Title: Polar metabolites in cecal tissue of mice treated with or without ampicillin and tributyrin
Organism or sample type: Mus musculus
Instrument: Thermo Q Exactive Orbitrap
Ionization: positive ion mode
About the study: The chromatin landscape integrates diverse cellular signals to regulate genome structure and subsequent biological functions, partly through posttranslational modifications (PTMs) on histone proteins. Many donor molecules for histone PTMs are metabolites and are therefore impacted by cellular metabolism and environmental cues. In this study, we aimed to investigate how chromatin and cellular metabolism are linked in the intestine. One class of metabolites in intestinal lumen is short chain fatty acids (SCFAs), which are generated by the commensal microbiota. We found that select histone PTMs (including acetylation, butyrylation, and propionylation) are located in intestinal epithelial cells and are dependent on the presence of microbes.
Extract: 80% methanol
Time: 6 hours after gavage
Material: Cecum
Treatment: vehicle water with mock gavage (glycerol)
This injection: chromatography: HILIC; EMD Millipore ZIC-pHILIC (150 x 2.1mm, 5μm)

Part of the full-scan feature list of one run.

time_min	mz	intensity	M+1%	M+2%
2.26	748.526	5.3e6	53	-
2.26	770.604	5.2e6	47	-
2.26	821.623	1.1e6	-	-
2.26	798.598	9.9e5	-	-
2.26	795.571	8.7e5	-	-
2.26	791.540	6.6e5	-	-
2.28	280.263	1.9e6	19	-
2.28	278.248	1.7e6	20	-
2.29	782.568	7.1e7	49	-
2.29	784.583	5.8e7	47	-
2.29	780.553	1.2e7	54	-
2.29	744.589	9.2e6	43	-
2.29	750.542	8.9e6	-	-
2.29	768.588	7.6e6	47	-
2.29	724.527	7.3e6	50	28
2.29	768.552	6.7e6	48	-
2.29	752.557	6.1e6	55	27
2.29	813.617	5.7e6	48	19
2.29	772.619	3.8e6	48	16
2.29	764.521	2.3e6	55	-
2.29	792.552	2.2e6	57	-
2.29	740.521	2.1e6	40	-
2.29	796.583	1.8e6	-	-
2.29	778.572	1.7e6	41	-
2.29	804.553	1.4e6	67	-
2.29	716.558	1.2e6	-	-
2.29	740.556	1.1e6	36	-
2.29	748.577	1.1e6	-	-
2.29	822.599	8.8e5	63	-
2.29	738.542	8.4e5	43	-
2.29	800.614	7.8e5	43	-
2.29	770.502	7.8e5	-	-
2.29	738.506	5.5e5	53	-
2.31	295.227	7.1e5	-	-
2.32	760.583	1.6e8	44	12
2.32	758.568	1.4e8	47	-
2.32	786.599	8.2e7	48	28
2.32	756.553	1.4e7	48	-
2.32	746.604	7.2e6	50	12
2.32	686.573	6.7e6	-	-
2.32	772.584	5.6e6	43	-
2.32	742.573	4.3e6	50	-
2.32	774.598	4.1e6	46	11
2.32	728.557	2.0e6	40	-
2.32	742.537	1.7e6	52	-
2.32	794.567	1.5e6	-	-
2.32	700.526	8.5e5	-	-
2.32	658.542	7.5e5	30	-
2.32	781.592	5.7e5	-	-
2.35	732.553	3.0e7	43	18
2.35	746.568	7.4e6	49	-
2.35	744.553	6.0e6	-	-
2.35	730.537	4.9e6	44	-
2.35	718.573	2.4e6	40	-
2.35	754.537	1.4e6	64	-
2.35	716.522	1.3e6	-	-
2.35	778.537	9.2e5	-	-
2.35	720.551	7.4e5	-	-
2.35	717.561	6.0e5	-	-
2.37	113.060	5.6e5	-	-
2.38	706.537	3.1e6	53	-
2.38	687.576	2.9e6	31	-
2.38	685.577	1.6e6	-	-
2.38	764.596	5.9e5	-	-
2.40	228.196	8.7e6	14	1
2.41	745.556	2.7e6	-	-
2.43	735.571	2.1e6	-	-
2.43	718.537	1.8e6	-	-
2.43	702.541	1.6e6	40	-
2.43	704.522	1.3e6	-	-
2.43	755.576	5.7e5	-	-
2.46	214.180	1.5e6	12	-
2.46	330.264	6.8e5	18	-
2.46	564.358	1.3e6	43	-
2.46	608.385	9.6e5	35	-
2.46	625.518	8.9e5	56	-
2.46	730.571	7.9e5	-	-
2.46	652.411	6.8e5	-	-
2.46	717.525	5.6e5	-	-
2.49	627.534	3.5e6	45	14
2.49	520.332	1.8e6	24	-
2.49	719.541	7.5e5	-	-
2.49	477.309	6.2e5	-	-
2.52	200.164	1.2e6	11	-
2.52	229.191	1.2e6	12	-
2.52	836.542	2.3e6	58	-
2.52	599.503	9.4e5	54	-
2.52	809.649	5.6e5	-	-
2.55	216.196	2.9e6	11	-
2.55	193.143	1.3e6	9	-
2.55	432.280	6.6e5	19	-
2.55	476.306	2.7e6	-	-
2.55	575.503	1.2e6	36	-
2.55	603.534	1.1e6	45	-
2.55	601.518	6.2e5	45	-
2.55	852.558	5.4e5	60	-
2.58	811.665	3.5e6	61	-
2.58	812.544	1.6e6	54	-
2.58	650.438	8.6e5	-	-
2.58	577.519	8.6e5	45	-
2.58	814.557	8.3e5	-	-
2.58	840.574	6.2e5	-	-
2.61	172.133	1.6e6	9	-
2.61	388.254	1.3e6	18	3
2.61	713.608	7.1e5	-	-
2.61	757.620	6.9e5	-	-
2.64	344.228	2.0e6	14	-
2.64	257.222	5.2e5	18	-
2.64	790.558	3.2e6	49	-
2.64	813.682	2.7e6	50	-
2.64	729.590	2.1e6	36	-
2.64	788.544	1.7e6	53	-
2.64	742.635	6.1e5	-	-
2.67	703.574	3.1e7	44	11
2.67	701.558	2.6e6	34	-
2.67	731.605	2.0e6	-	-
2.67	453.368	7.1e5	25	-
2.67	457.331	6.8e5	26	-
2.67	785.650	5.3e5	-	-
2.70	300.202	3.9e6	14	1
2.70	272.131	1.3e6	16	5
2.70	283.175	1.3e6	14	-
2.70	276.139	9.1e5	12	-
2.70	290.269	5.1e5	17	-
2.70	689.558	1.4e6	34	10
2.73	186.112	7.8e5	8	-
2.73	185.128	5.8e5	11	-
2.73	732.606	7.3e5	28	-
2.73	474.358	4.9e5	-	-
2.76	675.543	1.0e6	48	10
2.79	239.149	3.0e7	11	1
2.79	192.159	2.8e7	10	-
2.79	256.175	1.7e7	10	1
2.79	454.389	1.1e6	32	-
2.79	452.373	8.7e5	-	-
2.79	721.584	8.5e5	39	-
2.79	594.438	5.3e5	-	-
2.82	173.128	4.8e6	10	-
2.82	426.358	2.3e6	30	-
2.82	428.374	1.3e6	31	-
2.82	424.342	1.0e6	24	-
2.82	230.248	1.0e6	17	-
2.82	331.205	9.5e5	15	-
2.82	177.112	8.3e5	-	-
2.82	335.212	6.6e5	12	-
2.82	72.997	5.0e5	-	-
2.82	448.342	2.6e6	27	-
2.82	552.402	9.5e5	34	-
2.82	550.386	7.6e5	37	-
2.82	580.433	7.5e5	28	-
2.82	550.412	7.2e5	-	-
2.82	500.305	5.8e5	-	-
2.85	195.123	1.1e8	9	1
2.85	212.149	1.1e7	9	-
2.85	114.091	4.2e6	7	-
2.85	400.342	3.8e6	26	-
2.85	133.086	2.6e6	7	-
2.85	200.145	1.6e6	11	13
2.85	372.311	9.8e5	-	-
2.85	100.076	8.7e5	-	-
2.85	398.326	7.1e5	25	-
2.85	301.285	5.4e5	-	-
2.85	496.339	1.9e8	28	5
2.85	524.371	1.1e8	29	5
2.85	522.355	2.5e7	28	-
2.85	520.339	2.4e7	31	-
2.85	502.292	9.7e6	26	-
2.85	544.339	6.0e6	25	-
2.85	510.355	4.9e6	28	5
2.85	480.308	4.7e6	30	-
2.85	494.324	3.6e6	30	-
2.85	526.292	3.1e6	31	-
2.85	482.360	2.8e6	26	7
2.85	480.278	2.8e6	34	-
2.85	533.325	2.7e6	31	-
2.85	466.329	2.5e6	26	-
2.85	568.339	2.2e6	31	-
2.85	546.356	1.9e6	30	-
2.85	478.292	1.9e6	29	-
2.85	468.308	1.9e6	28	-
2.85	464.313	1.8e6	24	-
2.85	500.277	1.5e6	29	-
2.85	508.376	1.4e6	37	-
2.85	480.344	1.3e6	28	-
2.85	498.288	1.2e6	27	-
2.85	666.433	1.2e6	28	-
2.85	453.344	9.8e5	31	-
2.85	518.322	9.2e5	22	-
2.85	538.386	8.7e5	36	-
2.85	530.323	7.5e5	24	-
2.85	548.371	7.4e5	38	-
2.85	510.392	7.4e5	44	-
2.85	542.324	7.1e5	36	-
2.85	462.267	6.3e5	30	-
2.85	536.336	6.0e5	25	-
2.85	439.301	6.0e5	-	-
2.85	508.340	5.7e5	-	-
2.88	151.096	4.8e7	7	1
2.88	168.123	1.2e7	6	-
2.88	244.191	4.8e6	14	-
